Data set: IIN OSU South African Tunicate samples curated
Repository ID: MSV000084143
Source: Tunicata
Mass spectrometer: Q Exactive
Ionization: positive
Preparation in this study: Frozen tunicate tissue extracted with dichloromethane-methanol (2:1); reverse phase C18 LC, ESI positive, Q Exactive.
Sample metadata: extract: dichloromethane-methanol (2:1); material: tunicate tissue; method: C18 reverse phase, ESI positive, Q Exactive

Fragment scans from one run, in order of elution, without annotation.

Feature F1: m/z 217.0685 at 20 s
m/z (Th)	217.0684	80.9480	170.9634	188.9742	128.9506	90.9767	146.9615	193.9791	211.9901	136.9643	117.9796	84.9598	202.9642	152.9529	144.9975	177.7831	161.9695
RA	999	191	103	75	38	37	29	25	17	15	13	13	13	12	11	11	11

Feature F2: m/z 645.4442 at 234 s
m/z (Th)	100.1120	343.2228	438.2957	311.1965	198.1125	315.2280	146.1173	156.1384	89.0596
RA	999	241	143	109	98	27	25	22	20

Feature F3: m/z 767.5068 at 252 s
m/z (Th)	148.1120	515.3589	402.2750	289.1909	261.1961	253.1546	323.2326	86.0965	366.2395
RA	999	474	249	197	110	79	77	46	38

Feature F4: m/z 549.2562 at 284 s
m/z (Th)	503.2531	158.9965	293.0541	285.1737	177.0069	303.1841	275.0439	327.1849	199.0276	131.0016	98.9755	345.1949	219.0177	203.0230	112.9912	149.0123	311.0651	173.0119
RA	999	822	640	628	566	408	343	330	317	303	239	201	200	196	192	170	154	148

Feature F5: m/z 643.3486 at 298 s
m/z (Th)	86.0965	131.0491	391.2015	250.1226	278.1176	253.1544
RA	999	376	364	161	125	60

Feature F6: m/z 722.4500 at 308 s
m/z (Th)	86.0965	244.1332	470.3015	216.1383	131.0490	357.2170	210.1492	253.1545
RA	999	641	576	293	230	85	31	29

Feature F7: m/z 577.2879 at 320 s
m/z (Th)	531.2840	313.2046	293.0544	158.9961	275.0431	177.0073	331.2149	355.2148	98.9754	131.0016	219.0172	199.0270	112.9910	311.0658	173.0124	149.0126	185.0111	191.0222
RA	999	723	652	589	410	370	369	260	259	242	199	157	151	127	121	107	105	103

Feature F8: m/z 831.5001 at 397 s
m/z (Th)	831.4985	639.4085	577.3719	701.3594	719.3800	324.2760	504.7840	487.4213	701.7446	194.1806	279.8002	227.8565	371.8305	99.9706	182.1286	77.0250
RA	999	748	155	108	70	49	42	42	40	40	39	39	38	33	32	29

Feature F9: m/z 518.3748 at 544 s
m/z (Th)	361.1927	417.2553	473.3177	305.1300	249.0676
RA	999	581	518	344	106

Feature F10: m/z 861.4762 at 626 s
m/z (Th)	861.4764	583.2533	329.0266	605.2381	270.9866	323.1943	198.9639	288.9970	380.3352	845.0107	431.1160	188.9512
RA	999	400	209	195	156	68	34	33	31	30	28	28

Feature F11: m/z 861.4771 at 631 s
m/z (Th)	861.4759	583.2531	329.0263	605.2372	270.9868	360.3709	366.8635	701.3403	228.9742
RA	999	421	207	204	95	39	38	36	36

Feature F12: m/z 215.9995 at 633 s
m/z (Th)	87.9770	173.9886	197.1455
RA	999	671	25

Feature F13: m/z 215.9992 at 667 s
m/z (Th)	87.9770	173.9886
RA	999	654

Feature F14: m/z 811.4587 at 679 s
m/z (Th)	811.4612	583.2503	555.2206	329.0273	270.9860	273.1791	301.2126	246.1078	536.7415	361.0085	637.2637
RA	999	301	216	114	78	46	37	35	35	34	34

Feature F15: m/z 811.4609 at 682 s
m/z (Th)	811.4615	583.2526	555.2208	329.0280	270.9857	273.1816	198.9649	117.8845	316.0747	288.9969
RA	999	270	198	163	130	42	33	26	23	22

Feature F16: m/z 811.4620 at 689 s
m/z (Th)	811.4612	583.2526	555.2211	329.0283	270.9872	198.9647	288.9966	273.1794	688.1704	567.0407	310.0491	104.9750
RA	999	287	213	119	83	44	42	33	31	29	28	25

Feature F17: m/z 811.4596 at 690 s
m/z (Th)	811.4614	583.2520	555.2228	329.0280	270.9865	180.8145	602.0521	526.3842	82.9938	576.7703	146.9956
RA	999	305	169	138	93	28	28	28	27	24	22

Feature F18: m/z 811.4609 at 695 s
m/z (Th)	811.4592	583.2513	555.2209	329.0266	270.9854	273.1809	738.8572	164.9327
RA	999	297	219	108	86	38	29	26

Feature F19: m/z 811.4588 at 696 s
m/z (Th)	811.4605	583.2513	555.2204	329.0280	270.9869	301.2105	116.0711	793.8068	340.7889	247.1604	296.7917	86.9400	509.8969	358.1560	214.0674	291.7839	176.1997	118.1567
RA	999	240	165	110	70	30	30	28	28	27	26	26	26	24	24	23	23	22

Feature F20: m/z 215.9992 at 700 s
m/z (Th)	87.9770	173.9884
RA	999	649

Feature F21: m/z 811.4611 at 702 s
m/z (Th)	811.4606	583.2523	555.2243	329.0275	270.9857	251.9107	343.9016	456.6654	87.0956
RA	999	288	174	133	106	40	40	38	36

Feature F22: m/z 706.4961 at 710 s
m/z (Th)	495.2661	439.2029	607.3907	551.3278	663.4543	383.1403	327.0759	607.2988	525.5669	91.9015	446.8593	471.0104	343.9578	127.1246	289.1405	118.8676
RA	999	544	541	492	339	268	150	42	30	29	28	28	25	25	23	22

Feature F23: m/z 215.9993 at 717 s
m/z (Th)	87.9771	173.9887	134.0717
RA	999	705	21

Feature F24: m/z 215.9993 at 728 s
m/z (Th)	87.9771	173.9886
RA	999	627

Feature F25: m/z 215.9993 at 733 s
m/z (Th)	87.9770	173.9885	175.0975
RA	999	619	25

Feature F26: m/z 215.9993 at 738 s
m/z (Th)	87.9771	173.9886
RA	999	638

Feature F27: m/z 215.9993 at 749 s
m/z (Th)	87.9770	173.9886	174.1013
RA	999	646	22

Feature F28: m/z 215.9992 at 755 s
m/z (Th)	87.9770	173.9885
RA	999	706

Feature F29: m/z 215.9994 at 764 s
m/z (Th)	87.9770	173.9886
RA	999	638

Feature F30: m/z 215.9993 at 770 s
m/z (Th)	87.9771	173.9886	134.0712	113.9421
RA	999	588	21	20

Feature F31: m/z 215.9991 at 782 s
m/z (Th)	87.9770	173.9884
RA	999	642

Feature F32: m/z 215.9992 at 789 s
m/z (Th)	87.9770	173.9884	174.1024
RA	999	655	26

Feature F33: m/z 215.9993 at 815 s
m/z (Th)	87.9770	173.9885
RA	999	672
